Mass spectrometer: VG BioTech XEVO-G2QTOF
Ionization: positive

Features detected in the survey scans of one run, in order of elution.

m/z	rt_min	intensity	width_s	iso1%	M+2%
207.140	4.68	5.1e2	1	-	-
222.096	4.69	5.6e2	1	-	-
141.957	4.69	4.1e2	2	-	-
541.188	4.69	4.4e2	2	-	-
576.175	4.70	5.5e2	1	-	-
207.138	4.70	5.4e2	1	-	-
141.960	4.70	5.2e2	1	-	-
113.965	4.70	2.7e2	2	-	-
199.986	4.71	3.3e2	1	-	-
207.063	4.71	4.2e2	1	-	-
113.962	4.71	3.6e2	1	-	-
182.983	4.71	2.7e2	1	-	-
158.001	4.71	3.8e2	5	-	-
207.136	4.72	3.5e2	2	-	-
154.989	4.72	3.6e2	1	-	-
207.066	4.73	3.9e2	1	-	-
575.187	4.73	3.7e2	1	-	-
158.005	4.73	4.6e2	1	-	-
182.986	4.73	4.5e2	1	-	-
171.148	4.73	3.9e2	1	-	-
112.017	4.75	5.5e2	1	-	-
279.092	4.75	3.1e2	1	-	-
182.986	4.75	3.1e2	3	-	-
141.958	4.75	3.6e2	1	-	-
171.993	4.75	3.8e2	1	-	-
205.128	4.75	2.7e2	1	-	-
159.964	4.76	2.7e2	2	-	-
205.122	4.77	3.6e2	1	-	-
236.172	4.77	3.6e2	0	-	-
207.067	4.79	3.8e2	3	-	-
236.166	4.79	2.8e2	1	-	-
169.977	4.81	2.9e2	1	-	-
171.993	4.81	2.9e2	3	-	-
141.958	4.82	4.6e2	2	-	-
156.968	4.82	3.0e2	1	-	-
182.985	4.82	3.6e2	1	-	-
171.154	4.83	2.8e2	1	-	-
182.989	4.83	3.2e2	1	-	-
647.121	4.84	3.0e2	2	-	-
154.992	4.84	2.9e2	1	-	-
128.953	4.84	2.9e2	1	-	-
171.992	4.84	2.6e2	2	-	-
128.950	4.85	3.4e2	2	-	-
176.973	4.86	2.6e2	1	-	-
158.003	4.87	4.3e2	8	-	-
154.990	4.87	3.2e2	1	-	-
182.986	4.87	2.7e2	1	-	-
169.978	4.87	3.0e2	1	-	-
199.989	4.87	4.5e2	1	-	-
191.142	4.88	3.9e2	1	-	-
279.092	4.88	2.9e2	1	-	-
113.965	4.88	3.7e2	1	-	-
191.148	4.88	3.5e2	1	-	-
182.984	4.88	3.1e2	1	-	-
159.968	4.88	3.0e2	2	-	-
209.156	4.89	2.7e2	1	-	-
154.991	4.89	3.2e2	2	-	-
169.981	4.89	3.1e2	1	-	-
199.988	4.90	3.1e2	1	-	-
171.994	4.90	3.0e2	1	-	-
647.130	4.90	2.9e2	2	-	-
199.986	4.91	2.6e2	1	-	-
575.167	4.91	3.2e2	2	-	-
649.284	4.92	3.3e2	2	40	-
184.986	4.92	3.1e2	0	-	-
335.066	4.93	2.9e2	1	-	-
370.124	4.93	4.3e2	2	25	-
647.121	4.93	2.7e2	1	-	-
171.995	4.93	2.7e2	2	-	-
747.320	4.94	4.2e2	1	-	-
199.986	4.94	2.7e2	2	-	-
137.988	4.94	2.6e2	1	-	-
158.003	4.94	2.8e2	1	-	-
141.959	4.94	4.0e2	3	-	-
748.335	4.94	2.8e2	1	41	-
794.333	4.94	4.4e2	2	-	-
175.119	4.94	2.8e2	3	-	-
647.129	4.95	2.6e2	1	-	-
225.147	4.95	3.1e2	1	-	-
191.142	4.95	5.0e2	3	-	-
169.974	4.95	2.6e2	1	-	-
171.993	4.96	3.1e2	3	-	-
209.154	4.97	5.0e2	2	23	-
457.207	4.97	4.7e2	2	-	-
335.061	4.97	4.6e2	1	-	-
236.166	4.97	3.5e2	1	-	-
207.138	4.97	3.2e2	2	-	-
202.126	4.97	4.5e2	2	-	-
158.004	4.98	4.6e2	3	-	-
191.146	4.98	4.0e2	1	-	-
199.989	4.98	3.4e2	1	-	-
169.980	4.98	3.1e2	2	-	-
130.966	4.98	6.2e2	3	-	-
182.986	4.98	4.3e2	3	-	-
457.202	4.99	3.8e2	1	-	-
335.068	4.99	3.4e2	2	-	-
199.990	5.00	2.8e2	1	-	-
159.965	5.00	3.5e2	1	-	-
169.976	5.00	2.7e2	1	-	-
209.151	5.01	2.7e2	1	-	-
